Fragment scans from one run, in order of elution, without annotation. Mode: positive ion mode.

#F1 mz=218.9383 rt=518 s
strong (>30%): 200.9241 218.9367
medium (5-30%): 161.1072 174.0872 178.0857 202.0998 202.9369

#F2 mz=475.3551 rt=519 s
strong (>30%): 162.9074 235.1377 278.9126 306.8200 360.8307 373.1232 384.7673 398.8394 402.8274 420.8199 429.9277 432.3445 446.2628 446.8455 472.7903
medium (5-30%): 310.2620 458.7801

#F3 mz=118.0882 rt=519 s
strong (>30%): 118.0864 118.1215

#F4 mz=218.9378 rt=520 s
strong (>30%): 218.9370
medium (5-30%): 200.9273 201.9233

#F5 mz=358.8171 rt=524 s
strong (>30%): 184.8956 190.9032 208.9259 340.8745
medium (5-30%): 120.0052 155.0120 242.9153 245.0458 271.2491 313.2036 320.8581 333.7085 335.7769 338.8566 338.9563 339.8632 349.2662 356.8710

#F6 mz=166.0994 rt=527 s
strong (>30%): 123.0923 124.0888

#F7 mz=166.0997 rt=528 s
strong (>30%): 166.1007
medium (5-30%): 124.0886 125.0825 148.0863 149.0716

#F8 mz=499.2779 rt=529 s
strong (>30%): 284.8137 499.2824
medium (5-30%): 252.8700 300.8821 304.8574 323.0993 335.1900 388.8551 390.8634 420.8080 436.8532 455.2377 460.7753 474.6923 482.8307 497.3750
weak (<5%): 165.0786 408.3186

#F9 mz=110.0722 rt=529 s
strong (>30%): 110.0709
medium (5-30%): 108.5177

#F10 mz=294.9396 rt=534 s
strong (>30%): 155.0585 158.9641 226.9504
medium (5-30%): 90.9775 247.9633 254.2802 278.9053 293.0695 293.1753

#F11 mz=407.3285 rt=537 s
strong (>30%): 407.3315
medium (5-30%): 240.8849 361.9391 362.8229 405.3275
weak (<5%): 200.8670 272.9670

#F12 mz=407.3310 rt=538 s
strong (>30%): 407.3283
medium (5-30%): 90.9750 135.1158 175.0378 240.8931 272.0606 344.8162 405.3345
weak (<5%): 255.7137 265.9975 364.3581

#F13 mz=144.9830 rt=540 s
strong (>30%): 121.9643 144.9809
medium (5-30%): 122.9715 123.9687 131.9616

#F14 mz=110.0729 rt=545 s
strong (>30%): 110.0703
medium (5-30%): 108.5155

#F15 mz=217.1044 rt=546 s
strong (>30%): 200.9253 217.1064

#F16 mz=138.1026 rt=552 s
strong (>30%): 138.1040
medium (5-30%): 120.0791

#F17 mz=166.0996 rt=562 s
strong (>30%): 166.1013
medium (5-30%): 124.0870 125.0792
weak (<5%): 135.9619

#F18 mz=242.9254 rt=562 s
strong (>30%): 90.9776 107.9665 125.9788 174.9369 175.9436 176.9197 197.9881 241.1057
medium (5-30%): 151.0725 186.9551 238.1544

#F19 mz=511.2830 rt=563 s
strong (>30%): 142.9386
medium (5-30%): 160.9498 254.2518 345.2407 420.8166 423.7961 440.9313 463.7458 469.3687 509.5235 511.2830
weak (<5%): 302.8591 322.8659 340.9046 350.8955

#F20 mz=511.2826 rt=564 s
strong (>30%): 142.9393
medium (5-30%): 143.9424 160.9498 469.3795 511.2845
weak (<5%): 236.9941 262.8692 273.2679

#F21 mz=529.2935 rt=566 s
strong (>30%): 142.9370 511.2783
medium (5-30%): 144.9308 160.9478 226.9624 242.8280 362.9831 386.7954 393.0903 503.7205 508.1303 512.2786 513.2863
weak (<5%): 227.0745

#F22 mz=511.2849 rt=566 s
strong (>30%): 142.9390
medium (5-30%): 160.9498 511.2809

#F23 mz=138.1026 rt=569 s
strong (>30%): 137.1064 138.1032

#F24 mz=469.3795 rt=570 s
strong (>30%): 184.8936 205.0399 222.9065 264.8661 287.1739 360.9221 467.3784
medium (5-30%): 422.7948

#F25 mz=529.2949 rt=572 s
strong (>30%): 142.9396 511.2782 512.2927
medium (5-30%): 144.9354 158.9116 160.9490 326.8311 481.7503 513.2684 527.2855

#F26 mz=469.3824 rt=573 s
strong (>30%): 287.1488 287.1733 301.1872 320.9656 334.9710 420.7898 422.7778 424.7838
medium (5-30%): 181.0808

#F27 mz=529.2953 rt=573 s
strong (>30%): 142.9390 511.2867
medium (5-30%): 144.9303 321.1492 390.9492 439.1633 511.2095 512.2709 529.3020

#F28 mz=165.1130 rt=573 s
strong (>30%): 124.0913 148.0831

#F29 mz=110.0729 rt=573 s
strong (>30%): 99.5108 110.0737

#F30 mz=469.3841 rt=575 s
strong (>30%): 469.3810
medium (5-30%): 122.9829 252.8794 266.1555 288.1794 298.9748 332.9672 343.2161 345.8050 375.2626 408.8423 413.0218 420.8691 422.7493 423.7697 424.1027 424.7955 428.9720
weak (<5%): 259.9646 335.1182 422.7780

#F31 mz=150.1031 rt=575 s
strong (>30%): 80.9484 82.9449 110.0870 132.9628 150.1005

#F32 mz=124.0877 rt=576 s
strong (>30%): 124.0869
medium (5-30%): 123.0923
weak (<5%): 123.0611 123.9636 123.9850 124.0396 124.1240

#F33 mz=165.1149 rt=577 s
strong (>30%): 124.0867 125.0757 165.1138
medium (5-30%): 147.0602

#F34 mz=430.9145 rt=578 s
strong (>30%): 90.9742 226.9503 386.8514 429.2876
medium (5-30%): 140.9583 158.9657 175.9715 204.0791 224.8829 227.9103 241.0612 262.2743 294.9448 295.1093 302.8716 322.8593 362.9258 368.8649 429.1722 429.2396
weak (<5%): 176.0727 388.3007

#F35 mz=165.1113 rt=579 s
strong (>30%): 125.0903 149.0736
medium (5-30%): 111.9703

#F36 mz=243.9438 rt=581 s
strong (>30%): 107.9670
medium (5-30%): 176.9353 242.2792

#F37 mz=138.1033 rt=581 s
strong (>30%): 137.1070 138.1005
medium (5-30%): 137.8852 138.0533 138.0666

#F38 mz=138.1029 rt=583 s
strong (>30%): 138.0991
medium (5-30%): 106.7395 125.5899

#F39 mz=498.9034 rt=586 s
strong (>30%): 226.9502 322.8690
medium (5-30%): 111.1225 161.0206 190.8989 227.9587 294.9464 302.8797 362.9266 377.2355 382.8445 390.8651 409.9926 430.9235 454.9675 478.7718 484.3463 497.3820
weak (<5%): 158.9623

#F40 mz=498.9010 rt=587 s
strong (>30%): 226.9537
medium (5-30%): 158.9585 227.9608 294.9412 300.8862 303.9247 322.8636 324.8540 338.8641 390.8507 392.9097 428.9520 436.8680 437.8522 440.0040 440.4414 475.0704 480.8194
weak (<5%): 211.1448 319.0757

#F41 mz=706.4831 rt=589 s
strong (>30%): 177.1057 456.2466 695.1232 704.0371 706.4812
medium (5-30%): 102.1020 215.1597 283.1745 326.8413 371.2351 384.1866 402.8470 422.7993 460.8067 554.6760 594.8226 640.4422 640.7270 642.6952 660.3804 702.3965 702.5991

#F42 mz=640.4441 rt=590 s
strong (>30%): 640.4428
medium (5-30%): 177.1171 262.8984 311.2231 324.8690 331.1693 337.3762 362.8663 420.2527 434.9617 460.8138 461.2600 483.1068 520.7806 553.3854 637.4161 637.9745 638.1734 638.5547 638.6249 638.8804 638.9376

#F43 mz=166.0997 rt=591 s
strong (>30%): 84.0432

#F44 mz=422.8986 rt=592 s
strong (>30%): 80.9471 222.9066 240.9143 300.8879 308.9047 421.2020
medium (5-30%): 184.8862 223.9071 226.9713 280.9123 287.1292 330.9106 342.8170 354.9818 358.8329 376.8979 406.9989 421.3437
weak (<5%): 122.1492

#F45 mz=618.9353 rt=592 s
strong (>30%): 618.9290
medium (5-30%): 175.1034 226.9526 240.0827 340.3166 349.9005 366.8616 450.8088 460.8090 481.1847 483.3940 523.2748 526.2849 529.7530 551.2871 554.9552 595.7141 599.0178 607.9398 615.4764 616.4554 616.5743

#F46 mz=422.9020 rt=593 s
strong (>30%): 222.9057 240.9144 242.9140 308.9135
medium (5-30%): 90.9798 158.9616 218.9236 239.0340 241.9208 280.9123 308.8811 309.8791 309.9538 342.8375 348.8884 374.9093 376.8460 376.9008 378.8462 401.1855

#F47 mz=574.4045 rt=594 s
strong (>30%): 574.4064
medium (5-30%): 164.9193 171.9989 222.9120 326.3355 340.8794 344.8457 346.8530 360.8600 382.8422 458.8459 462.8075 463.2641 464.8126 480.8186 490.8077 505.0807 511.7892 526.8047 528.7873 556.2337 572.0025

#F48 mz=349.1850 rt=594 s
strong (>30%): 349.1847
medium (5-30%): 218.9381 285.1968

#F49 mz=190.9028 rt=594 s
strong (>30%): 110.0582 146.0931 173.0752
medium (5-30%): 143.0955

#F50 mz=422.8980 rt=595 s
strong (>30%): 222.9046 240.9175 308.9095 360.8532
medium (5-30%): 99.1129 184.8867 241.1859 241.9178 242.9151 264.8939 272.8836 300.8839 305.1469 338.8618 342.8426 358.8301 361.8418 376.9007 379.8593
weak (<5%): 81.0973

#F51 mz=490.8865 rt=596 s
strong (>30%): 222.9082 230.9863 240.9224 376.8932 400.8453 408.7905 444.8778 445.8846 446.8429
medium (5-30%): 244.8884 280.8982 280.9220 284.8773 314.8680 342.8369 364.8204 380.8296 382.8501 417.8921 420.7296 422.9588 489.2955

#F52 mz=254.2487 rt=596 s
strong (>30%): 126.1351 168.9834 170.0974 200.1211 212.2377 235.1276 237.1356

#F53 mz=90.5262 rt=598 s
strong (>30%): 79.0180 88.0238
medium (5-30%): 81.0652

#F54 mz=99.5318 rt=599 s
strong (>30%): 79.0175 88.0233 97.0289
medium (5-30%): 87.0043 97.0073

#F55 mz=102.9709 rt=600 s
strong (>30%): 84.9598 88.0235
medium (5-30%): 79.0183 97.0289 100.0319 102.9706

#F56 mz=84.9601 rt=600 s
strong (>30%): 84.9577
weak (<5%): 85.0050

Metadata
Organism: Homo sapiens
Acquired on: maXis
Preparation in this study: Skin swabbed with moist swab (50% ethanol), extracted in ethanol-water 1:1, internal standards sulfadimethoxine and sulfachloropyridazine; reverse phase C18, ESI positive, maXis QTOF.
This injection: material: facial skin swab; extract: ethanol-water 1:1; method: C18 reverse phase, ESI positive, maXis; clinical group: healthy
Study: Shiseido skin samples
